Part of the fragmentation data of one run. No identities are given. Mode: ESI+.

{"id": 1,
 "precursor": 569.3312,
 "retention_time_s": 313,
 "peak_mz": [569.3309, 567.3497, 519.8092, 303.2180, 293.2145, 273.1954, 217.1019, 181.1207, 163.0798, 127.0710],
 "ab": [100, 34, 22, 21, 29, 24, 21, 22, 25, 21]}

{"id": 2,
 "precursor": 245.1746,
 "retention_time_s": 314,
 "peak_mz": [245.1717, 218.1489, 205.0763, 199.1331, 189.0992, 182.9768, 153.1253, 133.0642, 107.0845, 95.0867],
 "ab": [100, 37, 29, 40, 28, 28, 29, 31, 62, 27]}

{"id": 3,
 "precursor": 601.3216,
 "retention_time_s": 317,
 "peak_mz": [599.3394, 598.3274, 583.3093, 413.2187, 397.2136, 330.2987, 293.2098, 269.1916, 227.1252, 169.0890],
 "ab": [46, 90, 39, 94, 40, 36, 46, 38, 100, 39]}

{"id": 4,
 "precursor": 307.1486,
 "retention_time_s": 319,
 "peak_mz": [307.1451, 301.0929, 291.2012, 263.0955, 245.0709, 227.1304, 219.0337, 173.1023, 133.0918, 114.0948],
 "ab": [100, 52, 48, 63, 65, 52, 58, 48, 51, 64]}

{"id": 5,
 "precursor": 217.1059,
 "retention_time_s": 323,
 "peak_mz": [217.1062, 208.0822, 192.9679, 191.1468, 175.0879, 173.0799, 129.0498, 117.0698, 101.0591, 95.0537],
 "ab": [100, 13, 14, 19, 16, 16, 13, 21, 13, 22]}

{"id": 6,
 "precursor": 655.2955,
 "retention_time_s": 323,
 "peak_mz": [653.3774, 653.3427, 471.2719, 453.2419, 438.1914, 437.1907, 435.2673, 413.1297, 234.0765, 227.1254],
 "ab": [31, 24, 31, 27, 31, 100, 24, 24, 27, 65]}

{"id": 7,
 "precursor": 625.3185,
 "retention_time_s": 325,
 "peak_mz": [625.3235, 623.3649, 586.3357, 510.2411, 271.1391, 200.1473, 165.0892, 143.1078, 133.0667, 125.0970],
 "ab": [100, 17, 13, 13, 13, 13, 13, 13, 16, 14]}

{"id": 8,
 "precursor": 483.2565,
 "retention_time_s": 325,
 "peak_mz": [483.2564, 481.2764, 481.2435, 462.2462, 425.1985, 341.2719, 324.2868, 273.1855, 227.0527, 155.0723],
 "ab": [100, 28, 29, 29, 29, 36, 27, 27, 39, 29]}

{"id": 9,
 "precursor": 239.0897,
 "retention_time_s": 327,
 "peak_mz": [239.0903, 236.7548, 229.1122, 229.0731, 214.7943, 211.8849, 183.0953, 179.0693, 163.0750, 151.0609],
 "ab": [100, 15, 19, 19, 15, 16, 24, 26, 21, 5]}

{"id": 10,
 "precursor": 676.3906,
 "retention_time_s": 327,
 "peak_mz": [459.2852, 452.1974, 419.2874, 415.2246, 338.1098, 337.2321, 323.1721, 227.1242, 137.1310, 110.0709],
 "ab": [81, 76, 75, 65, 74, 92, 63, 100, 63, 92]}

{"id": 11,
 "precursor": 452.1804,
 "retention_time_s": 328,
 "peak_mz": [452.1821, 444.6950, 444.1868, 344.1263, 273.0601, 251.0777, 236.0820, 156.0712, 155.0692, 127.0723],
 "ab": [100, 32, 34, 21, 23, 46, 16, 14, 33, 13]}

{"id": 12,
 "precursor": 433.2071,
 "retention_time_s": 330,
 "peak_mz": [433.2080, 431.2395, 414.2138, 316.1548, 217.1074, 208.1008, 173.0777, 155.0677, 111.0436, 97.0683],
 "ab": [24, 40, 20, 52, 87, 76, 100, 65, 34, 25]}

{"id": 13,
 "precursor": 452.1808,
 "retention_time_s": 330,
 "peak_mz": [452.1826, 444.1933, 421.7122, 371.1721, 361.1179, 335.1366, 198.1411, 155.0670, 123.0418, 109.0615],
 "ab": [100, 54, 32, 32, 60, 30, 40, 48, 30, 41]}

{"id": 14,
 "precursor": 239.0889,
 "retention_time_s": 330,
 "peak_mz": [239.0914, 187.0733, 179.1728, 163.0795, 139.1518, 95.0846],
 "ab": [100, 19, 19, 22, 24, 21]}

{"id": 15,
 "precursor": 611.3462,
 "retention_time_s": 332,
 "peak_mz": [611.3499, 609.3227, 601.8307, 369.2219, 328.1861, 301.7212, 227.1724, 213.1165, 177.2067, 140.0658],
 "ab": [72, 100, 47, 47, 44, 46, 47, 47, 55, 44]}

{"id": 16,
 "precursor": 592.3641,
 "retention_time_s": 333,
 "peak_mz": [559.3459, 558.3380, 557.3317, 540.3317, 385.2407, 369.2231, 256.1598, 245.1365, 227.1281, 125.0975],
 "ab": [56, 63, 100, 71, 77, 64, 87, 60, 96, 78]}

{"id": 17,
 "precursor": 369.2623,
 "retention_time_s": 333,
 "peak_mz": [369.2609, 367.2170, 305.2189, 293.1842, 266.0273, 225.1873, 167.1107, 157.0964, 141.1076, 137.0565],
 "ab": [100, 34, 36, 43, 39, 33, 37, 40, 42, 46]}

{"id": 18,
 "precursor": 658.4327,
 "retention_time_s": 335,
 "peak_mz": [619.2360, 346.0060, 344.3170, 339.1103, 327.3032, 326.3006, 309.2981, 308.2955, 288.2693, 278.2878],
 "ab": [27, 25, 100, 30, 25, 37, 28, 79, 25, 24]}

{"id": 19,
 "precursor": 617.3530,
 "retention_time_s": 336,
 "peak_mz": [599.3450, 469.0451, 430.2470, 429.2484, 411.2314, 397.2393, 227.1281, 189.1103, 153.0932, 151.1122],
 "ab": [68, 85, 36, 64, 39, 42, 100, 39, 45, 36]}

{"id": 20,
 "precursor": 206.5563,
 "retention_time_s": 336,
 "peak_mz": [197.0095, 195.0489, 184.0056, 179.0110, 160.9926, 136.9681, 124.0829, 109.8958, 106.0332, 105.0331],
 "ab": [32, 21, 22, 29, 13, 17, 18, 7, 19, 100]}

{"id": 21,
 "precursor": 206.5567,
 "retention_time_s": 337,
 "peak_mz": [204.2546, 204.0523, 197.0125, 195.0472, 189.1266, 146.1031, 128.9641, 106.0365, 105.0343, 94.9724],
 "ab": [8, 29, 29, 100, 22, 17, 15, 50, 52, 10]}

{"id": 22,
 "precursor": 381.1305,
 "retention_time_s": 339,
 "peak_mz": [381.1334, 348.1551, 338.1096, 336.2807, 300.1176, 231.2203, 165.1326, 143.1053, 135.0923, 123.1148],
 "ab": [100, 11, 10, 12, 12, 10, 10, 10, 11, 12]}

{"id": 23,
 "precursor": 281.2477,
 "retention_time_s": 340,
 "peak_mz": [263.2377, 260.0561, 247.8851, 200.8002, 137.1421, 136.1271, 123.1173, 111.1157, 105.0875, 97.1017],
 "ab": [68, 58, 60, 66, 59, 55, 73, 100, 54, 54]}

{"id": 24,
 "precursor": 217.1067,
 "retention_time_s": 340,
 "peak_mz": [217.1050, 205.1296, 196.1206, 187.1171, 178.1075, 164.1148, 155.0687, 127.0791, 111.0449, 99.0429],
 "ab": [100, 23, 21, 32, 17, 29, 32, 24, 17, 24]}

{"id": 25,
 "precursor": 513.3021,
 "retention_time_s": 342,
 "peak_mz": [513.3035, 477.3261, 467.2625, 330.9033, 265.1783, 189.1047, 153.0906, 141.0886, 139.0793, 116.0738],
 "ab": [100, 43, 73, 35, 34, 34, 34, 39, 36, 33]}

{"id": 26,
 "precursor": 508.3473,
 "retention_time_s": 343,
 "peak_mz": [506.3615, 416.2659, 400.2422, 399.2352, 325.1928, 271.1682, 239.0973, 163.1114, 154.1230, 147.1138],
 "ab": [22, 21, 24, 100, 19, 19, 22, 18, 18, 18]}

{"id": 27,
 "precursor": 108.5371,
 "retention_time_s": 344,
 "peak_mz": [99.2149, 98.9340, 98.7640, 98.7047, 98.6593, 98.5113, 97.5154],
 "ab": [12, 11, 15, 14, 10, 100, 48]}

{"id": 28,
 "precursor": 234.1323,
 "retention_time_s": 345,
 "peak_mz": [232.1250, 218.1021, 217.1072, 216.0576, 174.0819, 173.0778, 155.0722, 152.1108, 134.0936, 111.0440],
 "ab": [43, 21, 100, 26, 23, 60, 74, 19, 33, 23]}

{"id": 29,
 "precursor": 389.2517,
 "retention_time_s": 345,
 "peak_mz": [371.2406, 351.3077, 289.0832, 245.1403, 236.0974, 189.1129, 187.1388, 159.1160, 123.1177, 97.0968],
 "ab": [100, 51, 46, 79, 61, 63, 51, 51, 51, 47]}

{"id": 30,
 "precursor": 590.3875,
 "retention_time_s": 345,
 "peak_mz": [588.3688, 415.2710, 415.2326, 399.2261, 373.6892, 291.1996, 245.1333, 243.2124, 227.1256, 189.1102],
 "ab": [87, 83, 81, 72, 63, 83, 72, 69, 79, 100]}

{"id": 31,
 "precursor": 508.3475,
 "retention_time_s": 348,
 "peak_mz": [471.3043, 400.2374, 399.2363, 217.1140, 202.0983, 191.0206, 171.1113, 147.0804, 137.0993, 97.0293],
 "ab": [42, 28, 100, 36, 34, 27, 52, 30, 33, 32]}

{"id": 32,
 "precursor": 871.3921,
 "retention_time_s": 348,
 "peak_mz": [871.3915, 832.4424, 702.1354, 501.2463, 367.2460, 227.1606, 191.1058, 185.1374, 155.0698, 122.0715],
 "ab": [100, 48, 45, 46, 59, 43, 57, 46, 50, 57]}

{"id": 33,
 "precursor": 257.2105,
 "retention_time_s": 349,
 "peak_mz": [257.2088, 240.2715, 239.1434, 221.2104, 221.1865, 203.2131, 179.1437, 109.1032, 99.0765, 81.0671],
 "ab": [100, 73, 66, 75, 91, 62, 63, 83, 62, 63]}

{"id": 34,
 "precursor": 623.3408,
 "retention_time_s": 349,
 "peak_mz": [623.3397, 621.3551, 611.8549, 471.2822, 435.2280, 412.6823, 163.1129, 161.0982, 154.0884, 139.0371],
 "ab": [100, 42, 36, 33, 42, 33, 39, 37, 32, 33]}

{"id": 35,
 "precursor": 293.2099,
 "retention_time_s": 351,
 "peak_mz": [293.2079, 249.1258, 231.1354, 202.0216, 193.1251, 192.0768, 189.0471, 147.1115, 134.1050, 125.1123],
 "ab": [100, 42, 54, 40, 40, 41, 52, 49, 56, 60]}

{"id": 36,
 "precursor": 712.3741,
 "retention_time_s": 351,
 "peak_mz": [709.3963, 709.3590, 659.4087, 538.7194, 419.2868, 309.1801, 299.1722, 263.2006, 229.1028, 121.1024],
 "ab": [84, 63, 100, 64, 66, 77, 67, 64, 64, 63]}

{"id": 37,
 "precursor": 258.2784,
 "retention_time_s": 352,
 "peak_mz": [258.2781, 243.2030, 243.1627, 205.1589, 171.8803, 162.9631, 131.0265, 125.0946, 123.1147, 119.0830],
 "ab": [100, 13, 17, 16, 13, 10, 16, 12, 15, 19]}

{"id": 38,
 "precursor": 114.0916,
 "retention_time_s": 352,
 "peak_mz": [114.0908, 82.0533],
 "ab": [100, 21]}

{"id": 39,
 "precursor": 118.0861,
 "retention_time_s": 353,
 "peak_mz": [118.0859, 107.5204],
 "ab": [100, 12]}

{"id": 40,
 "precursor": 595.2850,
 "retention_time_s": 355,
 "peak_mz": [595.2874, 593.3232, 592.0768, 525.3440, 415.2322, 311.2318, 295.7046, 265.0032, 205.0648, 127.0790],
 "ab": [100, 39, 29, 28, 35, 33, 38, 29, 38, 28]}

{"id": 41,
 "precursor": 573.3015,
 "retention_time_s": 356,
 "peak_mz": [571.3821, 556.3014, 537.2766, 530.8353, 426.7897, 315.2746, 314.2754, 313.2711, 261.1084, 198.8413],
 "ab": [26, 23, 29, 18, 17, 22, 31, 100, 18, 18]}

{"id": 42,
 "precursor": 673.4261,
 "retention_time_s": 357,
 "peak_mz": [673.4185, 671.4383, 653.4302, 515.3176, 449.2978, 331.2863, 314.2730, 313.2757, 245.1537, 241.1437],
 "ab": [54, 55, 58, 66, 69, 65, 77, 55, 66, 100]}

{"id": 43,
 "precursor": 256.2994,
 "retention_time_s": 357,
 "peak_mz": [256.3000, 237.2227, 237.1095, 195.1445, 185.1561, 177.1668, 135.1157, 97.1032, 95.0886, 89.0633],
 "ab": [100, 9, 8, 7, 7, 13, 7, 9, 7, 8]}

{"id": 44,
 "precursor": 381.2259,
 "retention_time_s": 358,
 "peak_mz": [381.2236, 362.1811, 357.6929, 348.2217, 348.1697, 347.2134, 263.1394, 251.1791, 153.1275, 145.0644],
 "ab": [100, 23, 27, 31, 23, 27, 27, 23, 25, 22]}

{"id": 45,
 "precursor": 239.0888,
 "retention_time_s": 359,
 "peak_mz": [239.0893, 227.1003, 216.9877, 212.1799, 211.1329, 203.1761, 167.1464, 122.1043, 95.0866, 81.0712],
 "ab": [100, 17, 31, 20, 18, 20, 23, 19, 22, 22]}

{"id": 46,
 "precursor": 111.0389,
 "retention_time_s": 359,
 "peak_mz": [100.0364, 99.0088, 97.0252, 87.0709, 87.0078, 79.0223, 74.9772],
 "ab": [88, 80, 81, 11, 76, 100, 81]}

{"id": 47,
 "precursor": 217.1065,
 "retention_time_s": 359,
 "peak_mz": [217.1073, 200.2033, 181.0992, 174.9563, 174.0923, 173.0865, 161.1309, 158.0420, 155.0685, 111.0427],
 "ab": [100, 41, 33, 42, 43, 30, 44, 50, 26, 37]}

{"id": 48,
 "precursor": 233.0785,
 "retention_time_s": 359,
 "peak_mz": [218.1430, 217.1986, 217.1148, 215.1817, 213.9209, 173.0819, 155.0720, 129.0520, 107.0159, 101.0571],
 "ab": [12, 25, 100, 19, 39, 40, 29, 28, 15, 23]}

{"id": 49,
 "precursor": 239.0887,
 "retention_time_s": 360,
 "peak_mz": [239.0897, 235.0904, 223.1631, 222.1604, 194.1599, 193.1556, 169.9182, 165.0839, 152.0396, 133.0826],
 "ab": [100, 13, 17, 16, 17, 17, 23, 7, 21, 11]}

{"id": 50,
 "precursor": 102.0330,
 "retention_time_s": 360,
 "peak_mz": [97.4193, 97.0272, 90.5232, 88.0236],
 "ab": [9, 100, 53, 62]}

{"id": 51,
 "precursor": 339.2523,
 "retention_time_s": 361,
 "peak_mz": [337.1159, 337.0757, 305.2082, 297.1595, 224.1382, 223.1334, 184.1214, 165.1350, 123.0794, 121.1025],
 "ab": [78, 70, 93, 96, 82, 78, 85, 98, 100, 76]}

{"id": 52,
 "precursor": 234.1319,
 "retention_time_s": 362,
 "peak_mz": [234.1343, 217.1122, 196.0592, 174.0897, 173.0771, 155.0672, 153.0931, 111.0428, 90.0661, 86.0979],
 "ab": [40, 100, 33, 52, 37, 31, 36, 32, 38, 28]}

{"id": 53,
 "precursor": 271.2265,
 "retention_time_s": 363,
 "peak_mz": [271.2292, 253.2093, 250.1313, 197.1521, 151.1464, 135.1154, 123.1192, 115.0780, 109.0981, 93.0722],
 "ab": [100, 39, 40, 37, 33, 34, 34, 40, 31, 38]}

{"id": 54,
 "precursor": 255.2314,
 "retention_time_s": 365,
 "peak_mz": [255.2291, 237.2179, 193.1917, 163.0775, 149.1319, 137.0635, 135.1224, 121.0982, 109.1032, 97.0987],
 "ab": [74, 100, 66, 59, 63, 73, 77, 59, 79, 79]}

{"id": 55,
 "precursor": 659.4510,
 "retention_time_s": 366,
 "peak_mz": [659.4580, 641.4471, 624.4264, 514.7909, 463.1097, 435.3224, 361.2437, 228.1322, 207.0970, 145.0693],
 "ab": [69, 78, 83, 79, 71, 76, 76, 100, 79, 69]}

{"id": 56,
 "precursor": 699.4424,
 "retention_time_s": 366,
 "peak_mz": [699.4421, 697.4251, 468.2448, 463.2381, 395.2468, 279.0288, 261.1473, 228.1352, 199.1529, 143.1030],
 "ab": [100, 72, 43, 41, 55, 43, 44, 44, 51, 48]}

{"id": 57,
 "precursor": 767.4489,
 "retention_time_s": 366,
 "peak_mz": [765.4543, 657.4008, 316.1475, 267.1211, 235.1667, 171.1044, 167.1029, 147.0827, 131.0813, 95.0887],
 "ab": [51, 49, 100, 83, 73, 48, 51, 60, 52, 49]}

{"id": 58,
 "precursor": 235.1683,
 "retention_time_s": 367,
 "peak_mz": [218.2018, 217.1928, 217.1261, 217.1039, 173.1049, 173.0786, 146.8898, 123.0817, 113.0947, 99.0389],
 "ab": [39, 55, 71, 100, 38, 34, 43, 38, 41, 40]}

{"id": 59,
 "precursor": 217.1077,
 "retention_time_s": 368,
 "peak_mz": [217.1089, 202.0613, 201.1102, 195.1195, 183.1033, 173.0819, 158.0246, 157.1337, 157.0863, 155.0672],
 "ab": [100, 27, 28, 22, 19, 36, 17, 25, 22, 21]}

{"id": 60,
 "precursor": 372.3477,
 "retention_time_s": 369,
 "peak_mz": [357.0728, 338.3361, 337.3203, 336.3247, 334.3128, 332.6667, 275.2599, 263.1620, 187.0282, 107.0704],
 "ab": [60, 56, 75, 100, 53, 52, 97, 49, 92, 52]}

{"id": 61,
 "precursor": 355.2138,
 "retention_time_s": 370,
 "peak_mz": [275.2526, 177.1245, 169.0849, 127.0768, 123.0816, 121.0986, 107.0687, 99.1220, 89.0566, 77.0031],
 "ab": [36, 30, 27, 31, 30, 32, 100, 38, 28, 27]}

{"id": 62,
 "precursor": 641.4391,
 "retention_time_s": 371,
 "peak_mz": [641.4429, 639.3945, 624.4319, 623.4244, 605.4193, 496.3116, 435.3234, 241.1620, 163.1459, 137.1325],
 "ab": [100, 26, 21, 45, 27, 21, 24, 25, 21, 25]}

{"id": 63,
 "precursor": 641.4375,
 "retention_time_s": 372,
 "peak_mz": [641.4315, 639.4154, 623.4332, 621.4219, 435.3145, 433.3087, 277.1789, 229.1555, 189.1074, 137.1308],
 "ab": [82, 100, 84, 51, 61, 64, 66, 60, 66, 91]}

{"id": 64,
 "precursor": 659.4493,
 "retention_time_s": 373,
 "peak_mz": [641.4380, 624.4402, 623.4352, 580.3964, 429.2700, 223.1513, 209.2050, 137.1302, 119.0570, 109.0997],
 "ab": [77, 64, 100, 62, 60, 98, 62, 78, 62, 79]}

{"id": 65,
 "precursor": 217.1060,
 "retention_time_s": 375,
 "peak_mz": [217.1060, 215.0246, 201.1188, 184.0246, 173.1312, 173.0805, 171.1333, 168.1041, 147.9883, 111.0471],
 "ab": [100, 27, 54, 62, 46, 49, 26, 32, 32, 38]}

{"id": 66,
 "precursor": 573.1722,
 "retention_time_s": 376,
 "peak_mz": [573.1683, 570.4205, 437.1819, 410.2270, 301.1830, 247.1691, 245.1449, 227.1306, 189.1145, 189.0912],
 "ab": [100, 53, 53, 54, 58, 52, 52, 75, 52, 54]}

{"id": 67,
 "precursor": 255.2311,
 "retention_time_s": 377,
 "peak_mz": [245.1010, 237.1340, 236.1065, 221.0654, 220.2166, 219.2119, 125.1391, 118.0937, 113.1327, 109.1003],
 "ab": [100, 70, 73, 70, 85, 80, 60, 73, 59, 85]}

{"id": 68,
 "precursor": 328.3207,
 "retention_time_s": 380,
 "peak_mz": [328.3178, 311.3074, 310.3117, 296.1564, 280.2988, 275.1703, 179.1783, 166.0586, 139.0770, 123.1148],
 "ab": [73, 44, 100, 62, 49, 46, 53, 57, 69, 49]}

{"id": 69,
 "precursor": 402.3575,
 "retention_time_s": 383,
 "peak_mz": [385.2209, 367.1694, 335.2061, 306.1259, 298.2950, 291.2741, 284.2628, 283.2627, 197.1408, 127.1127],
 "ab": [46, 33, 35, 38, 33, 35, 34, 100, 42, 37]}

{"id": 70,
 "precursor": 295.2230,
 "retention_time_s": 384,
 "peak_mz": [295.2232, 277.2134, 273.1360, 259.1624, 204.1096, 192.1513, 189.1129, 165.0865, 147.1188, 109.0636],
 "ab": [100, 77, 35, 35, 41, 42, 37, 41, 43, 34]}

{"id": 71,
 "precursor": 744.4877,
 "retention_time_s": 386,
 "peak_mz": [744.4877, 483.3695, 291.2223, 247.2047, 227.1296, 203.1395, 199.1080, 177.1141, 133.0863, 95.0848],
 "ab": [100, 23, 18, 45, 20, 20, 19, 39, 28, 25]}

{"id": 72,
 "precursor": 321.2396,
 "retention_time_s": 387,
 "peak_mz": [321.2391, 303.1804, 285.1690, 282.3242, 277.8612, 229.0580, 217.2076, 199.1753, 185.1967, 99.0785],
 "ab": [99, 40, 100, 32, 46, 39, 36, 56, 35, 41]}

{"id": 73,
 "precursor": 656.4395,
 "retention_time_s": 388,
 "peak_mz": [656.4409, 650.4055, 648.9184, 648.4280, 647.9225, 562.4057, 561.3930, 247.2046, 177.1180, 133.0828],
 "ab": [100, 30, 46, 68, 39, 33, 77, 56, 35, 73]}

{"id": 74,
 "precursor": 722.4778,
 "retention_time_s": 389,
 "peak_mz": [722.4731, 719.5245, 644.5052, 427.2420, 352.7362, 330.7443, 291.1385, 199.0995, 181.1609, 148.1285],
 "ab": [100, 58, 75, 58, 64, 58, 60, 58, 56, 61]}

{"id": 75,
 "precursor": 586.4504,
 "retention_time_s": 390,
 "peak_mz": [586.4460, 581.8815, 569.3094, 439.2414, 405.1970, 301.1275, 221.1454, 214.1234, 117.0934, 93.0737],
 "ab": [100, 37, 33, 35, 33, 37, 37, 42, 32, 35]}

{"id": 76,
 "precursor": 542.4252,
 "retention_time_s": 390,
 "peak_mz": [542.4223, 526.4056, 525.4056, 377.1790, 371.2223, 339.2511, 225.1603, 189.0938, 177.1144, 113.1306],
 "ab": [100, 52, 95, 45, 54, 65, 44, 44, 57, 70]}

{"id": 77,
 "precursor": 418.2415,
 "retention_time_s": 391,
 "peak_mz": [327.1357, 299.1600, 272.0872, 271.0778, 215.0186, 187.0208, 169.0151, 159.0276, 123.0065, 109.0990],
 "ab": [38, 49, 48, 71, 32, 100, 45, 48, 37, 33]}

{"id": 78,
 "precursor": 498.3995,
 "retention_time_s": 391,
 "peak_mz": [495.3307, 481.3741, 404.6891, 305.2154, 215.1411, 214.1218, 177.1087, 133.0892, 122.1088, 109.0990],
 "ab": [73, 62, 65, 59, 65, 58, 89, 100, 58, 64]}

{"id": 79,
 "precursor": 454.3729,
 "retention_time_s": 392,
 "peak_mz": [454.3705, 437.3467, 298.2677, 263.1042, 243.2297, 193.1227, 179.1039, 155.1044, 131.0836, 79.0524],
 "ab": [100, 47, 36, 36, 38, 35, 34, 46, 32, 32]}

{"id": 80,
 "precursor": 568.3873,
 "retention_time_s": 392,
 "peak_mz": [535.3276, 291.2268, 228.2013, 227.2009, 227.1319, 191.1167, 179.1012, 133.0815, 124.0806, 111.0449],
 "ab": [43, 44, 65, 100, 42, 37, 40, 52, 41, 47]}

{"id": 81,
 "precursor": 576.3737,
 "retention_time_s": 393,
 "peak_mz": [542.3428, 541.3359, 415.2374, 372.2500, 371.2454, 369.2270, 227.1283, 189.1115, 171.1014, 125.0992],
 "ab": [88, 83, 94, 50, 95, 64, 100, 74, 53, 56]}

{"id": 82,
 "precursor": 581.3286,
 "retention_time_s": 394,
 "peak_mz": [581.3294, 574.3677, 565.3915, 519.3204, 465.3500, 393.2244, 309.2260, 199.1024, 151.1073, 127.1487],
 "ab": [100, 9, 8, 9, 8, 12, 8, 9, 8, 9]}

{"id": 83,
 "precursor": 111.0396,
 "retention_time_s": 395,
 "peak_mz": [109.5126, 108.5184, 99.5302, 99.0132, 98.7937, 98.6239, 98.5107, 96.5091, 90.5252, 87.0050],
 "ab": [41, 84, 46, 37, 45, 32, 83, 49, 44, 100]}

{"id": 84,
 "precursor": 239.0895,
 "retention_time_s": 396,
 "peak_mz": [239.0888, 222.9079, 191.9641, 163.0826, 133.0896, 124.1249, 107.0859, 107.0551, 97.9892],
 "ab": [100, 14, 18, 19, 22, 28, 22, 19, 22]}

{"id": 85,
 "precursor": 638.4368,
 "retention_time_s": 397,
 "peak_mz": [638.4302, 635.4514, 635.3724, 353.2269, 215.1441, 187.1153, 184.1135, 133.0850, 119.0853, 109.0658],
 "ab": [100, 39, 32, 29, 29, 28, 35, 42, 30, 33]}

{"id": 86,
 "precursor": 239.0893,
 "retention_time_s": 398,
 "peak_mz": [239.0892, 193.1198, 192.1127, 181.1180, 179.8948, 163.0748, 158.9756, 155.9820],
 "ab": [100, 39, 39, 37, 7, 38, 31, 57]}

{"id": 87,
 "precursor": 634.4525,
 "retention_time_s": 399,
 "peak_mz": [634.4562, 617.4219, 484.2919, 471.3470, 458.0242, 338.1096, 253.1934, 247.2041, 133.0897, 75.9236],
 "ab": [100, 86, 36, 47, 36, 50, 39, 48, 47, 37]}

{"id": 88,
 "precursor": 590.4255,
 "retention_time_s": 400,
 "peak_mz": [590.4224, 573.4003, 563.3768, 248.2208, 245.1322, 181.0111, 159.9321, 133.0845, 121.0639, 89.0605],
 "ab": [100, 33, 24, 24, 32, 21, 23, 29, 23, 24]}

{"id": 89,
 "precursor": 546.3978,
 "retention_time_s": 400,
 "peak_mz": [546.3974, 530.3798, 529.3705, 512.2814, 399.2088, 228.7872, 133.0862, 125.0991, 91.0556, 89.0588],
 "ab": [100, 33, 29, 26, 26, 28, 41, 26, 25, 27]}

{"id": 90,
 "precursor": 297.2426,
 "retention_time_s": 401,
 "peak_mz": [280.9146, 279.2338, 275.2393, 233.2280, 172.1449, 153.1250, 135.0829, 131.0880, 130.8446, 125.1035],
 "ab": [39, 100, 46, 47, 38, 58, 34, 48, 46, 33]}

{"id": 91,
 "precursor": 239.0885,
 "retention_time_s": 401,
 "peak_mz": [239.0895, 203.0175, 164.0740, 163.0748, 137.1285, 135.1153, 111.1161, 89.0596],
 "ab": [100, 48, 34, 55, 30, 33, 34, 40]}

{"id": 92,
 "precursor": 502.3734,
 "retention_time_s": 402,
 "peak_mz": [502.3785, 486.3526, 485.3517, 359.2022, 337.2728, 217.1429, 201.1495, 179.1116, 163.1154, 115.0416],
 "ab": [51, 75, 100, 45, 35, 43, 39, 41, 35, 35]}

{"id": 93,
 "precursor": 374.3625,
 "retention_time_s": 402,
 "peak_mz": [374.3663, 372.2914, 341.2713, 331.1889, 312.7278, 285.1016, 269.2630, 241.0685, 213.1307, 103.0513],
 "ab": [100, 61, 68, 78, 63, 54, 61, 61, 58, 64]}

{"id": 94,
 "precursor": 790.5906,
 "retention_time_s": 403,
 "peak_mz": [790.5891, 692.4387, 473.4163, 383.1984, 320.9584, 257.9028, 253.0983, 247.1656, 220.1235, 201.1072],
 "ab": [100, 18, 18, 19, 19, 17, 17, 17, 19, 19]}

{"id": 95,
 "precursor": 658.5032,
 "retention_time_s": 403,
 "peak_mz": [658.5062, 472.3517, 454.3409, 453.3385, 437.2726, 319.2284, 227.1272, 155.0993, 133.0802, 111.0762],
 "ab": [100, 24, 38, 42, 25, 23, 26, 25, 61, 37]}

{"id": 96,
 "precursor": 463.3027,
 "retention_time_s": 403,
 "peak_mz": [463.3058, 447.3305, 427.3090, 398.7122, 348.2142, 283.1782, 276.1635, 273.1753, 250.1908, 221.1393],
 "ab": [100, 20, 20, 19, 22, 21, 19, 19, 24, 21]}

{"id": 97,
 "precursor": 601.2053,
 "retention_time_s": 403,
 "peak_mz": [601.2058, 479.1682, 442.2466, 397.2730, 385.1745, 381.0953, 285.2061, 259.1754, 163.0739, 133.0873],
 "ab": [100, 11, 11, 14, 14, 11, 11, 10, 14, 15]}

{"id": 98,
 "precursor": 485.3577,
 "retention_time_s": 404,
 "peak_mz": [483.1729, 479.3134, 470.3034, 398.8913, 323.2315, 245.1386, 186.1205, 133.0874, 111.0764, 85.1008],
 "ab": [63, 79, 61, 63, 70, 83, 65, 88, 59, 100]}

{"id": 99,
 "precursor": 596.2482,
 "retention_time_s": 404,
 "peak_mz": [341.1038, 283.2388, 278.9957, 277.1459, 193.0869, 163.0746, 151.1171, 150.0622, 149.0593, 105.0323],
 "ab": [43, 26, 20, 20, 29, 100, 20, 23, 64, 27]}

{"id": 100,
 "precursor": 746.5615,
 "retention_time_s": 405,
 "peak_mz": [746.5605, 730.5491, 589.3526, 423.3310, 397.2333, 227.1264, 177.1118, 159.0985, 153.0907, 133.0845],
 "ab": [100, 13, 9, 8, 8, 8, 8, 8, 9, 18]}

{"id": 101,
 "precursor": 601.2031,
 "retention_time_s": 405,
 "peak_mz": [601.2037, 479.1743, 416.2522, 381.0988, 371.2415, 233.0793, 160.0905, 133.0860, 123.0817, 89.0709],
 "ab": [100, 15, 14, 22, 15, 19, 13, 17, 13, 16]}

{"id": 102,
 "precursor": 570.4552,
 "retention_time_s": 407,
 "peak_mz": [570.4603, 554.4310, 553.4269, 472.7853, 371.2293, 279.1716, 228.1232, 134.0959, 133.0834, 89.0597],
 "ab": [100, 26, 38, 19, 18, 17, 18, 17, 22, 28]}

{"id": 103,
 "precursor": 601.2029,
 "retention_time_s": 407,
 "peak_mz": [601.2039, 397.2292, 393.7699, 309.1455, 163.0748, 159.1172, 155.0251, 117.0913, 105.0691, 89.0615],
 "ab": [100, 31, 29, 31, 31, 30, 34, 31, 28, 32]}

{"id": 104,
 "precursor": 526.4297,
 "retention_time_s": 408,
 "peak_mz": [526.4312, 524.3886, 510.4064, 509.4072, 507.3716, 299.2590, 245.1381, 177.1163, 133.0871, 89.0582],
 "ab": [100, 23, 43, 79, 25, 28, 35, 23, 50, 34]}

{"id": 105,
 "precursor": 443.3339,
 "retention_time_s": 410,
 "peak_mz": [443.3322, 425.3541, 286.2713, 229.1412, 214.1626, 155.1069, 143.0721, 139.0442, 127.0859, 85.0992],
 "ab": [100, 9, 8, 9, 7, 7, 7, 7, 9, 9]}

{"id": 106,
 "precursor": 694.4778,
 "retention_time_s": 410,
 "peak_mz": [694.4797, 637.3714, 458.7650, 395.3378, 217.0758, 195.1169, 175.1196, 155.1118, 139.1099, 95.0868],
 "ab": [100, 19, 23, 19, 18, 24, 20, 19, 19, 19]}

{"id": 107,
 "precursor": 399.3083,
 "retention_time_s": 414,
 "peak_mz": [399.3047, 337.2294, 301.2139, 265.1688, 238.1639, 209.1793, 199.0688, 181.0861, 161.1362, 95.0829],
 "ab": [100, 9, 8, 8, 8, 9, 8, 8, 8, 8]}

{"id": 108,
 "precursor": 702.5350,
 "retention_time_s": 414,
 "peak_mz": [702.5396, 685.5155, 667.4807, 665.4073, 647.4588, 431.3068, 387.2451, 376.2455, 233.0832, 133.0844],
 "ab": [100, 26, 21, 19, 16, 19, 18, 16, 17, 36]}

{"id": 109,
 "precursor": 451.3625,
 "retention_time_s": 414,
 "peak_mz": [431.3172, 283.1757, 210.1148, 200.8088, 185.1373, 156.0740, 133.0854, 123.0796, 113.1286, 89.0602],
 "ab": [72, 67, 53, 56, 54, 90, 100, 59, 92, 67]}

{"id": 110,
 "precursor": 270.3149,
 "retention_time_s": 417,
 "peak_mz": [270.3174, 259.1277, 251.2711, 223.9691, 143.0889, 109.1012, 108.0820, 93.0738, 85.1030],
 "ab": [100, 13, 14, 14, 11, 14, 8, 27, 11]}

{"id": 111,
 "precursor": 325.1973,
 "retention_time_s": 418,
 "peak_mz": [325.1984, 309.2597, 267.2806, 158.1023, 125.1349, 112.9934, 109.0992, 98.9878, 98.9837, 98.9775],
 "ab": [100, 10, 9, 8, 9, 11, 9, 9, 8, 9]}

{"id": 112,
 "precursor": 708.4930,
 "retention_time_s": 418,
 "peak_mz": [708.4928, 511.2704, 448.2413, 437.7310, 305.7162, 292.1949, 185.0807, 173.1392, 125.0926, 99.0865],
 "ab": [100, 35, 32, 34, 31, 38, 32, 44, 31, 31]}

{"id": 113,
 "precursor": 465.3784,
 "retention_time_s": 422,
 "peak_mz": [465.3801, 450.2587, 449.2549, 400.3852, 369.2986, 283.1780, 271.1958, 171.0811, 127.1470, 89.0612],
 "ab": [62, 34, 100, 39, 65, 41, 35, 34, 32, 36]}

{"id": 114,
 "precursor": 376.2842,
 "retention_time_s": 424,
 "peak_mz": [376.2832, 347.2726, 243.7521, 227.0644, 214.1623, 195.1212, 183.2081, 181.1234, 135.1153, 84.9305],
 "ab": [100, 33, 33, 36, 32, 98, 41, 39, 34, 31]}

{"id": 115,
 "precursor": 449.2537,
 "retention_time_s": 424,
 "peak_mz": [374.2542, 370.2920, 369.2975, 351.1995, 279.2047, 255.2123, 233.1285, 181.0806, 153.0930, 133.0929],
 "ab": [31, 46, 100, 32, 34, 27, 32, 28, 30, 31]}

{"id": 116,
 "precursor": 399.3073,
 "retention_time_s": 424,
 "peak_mz": [399.3069, 397.1936, 362.3364, 359.1986, 291.2675, 265.2366, 209.1849, 190.9545, 123.1170, 111.1182],
 "ab": [100, 12, 7, 8, 8, 7, 7, 8, 6, 9]}

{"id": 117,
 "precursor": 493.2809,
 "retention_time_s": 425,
 "peak_mz": [491.3241, 415.3319, 414.3276, 413.4056, 413.3264, 397.3442, 221.1365, 125.0991, 122.0802, 95.0828],
 "ab": [14, 9, 31, 11, 100, 9, 11, 8, 9, 9]}

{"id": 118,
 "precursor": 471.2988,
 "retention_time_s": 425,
 "peak_mz": [469.3897, 469.3294, 464.3126, 461.8314, 392.3445, 391.3430, 357.2496, 195.1163, 133.0895, 107.0751],
 "ab": [16, 17, 18, 15, 19, 100, 15, 19, 16, 18]}

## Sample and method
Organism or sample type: Homo sapiens
Instrument: maXis
Study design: Skin swabs from a single volunteer were collected at psoriasis lesions and at nearby healthy skin to compare skin metabolites. The design is a pilot observational comparison of lesional versus healthy skin, with blanks and empty swabs.
Sample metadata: material: skin swab; extract: ethanol-water (1:1); clinical group: psoriasis; method: C18 reverse phase, ESI positive, maXis
Data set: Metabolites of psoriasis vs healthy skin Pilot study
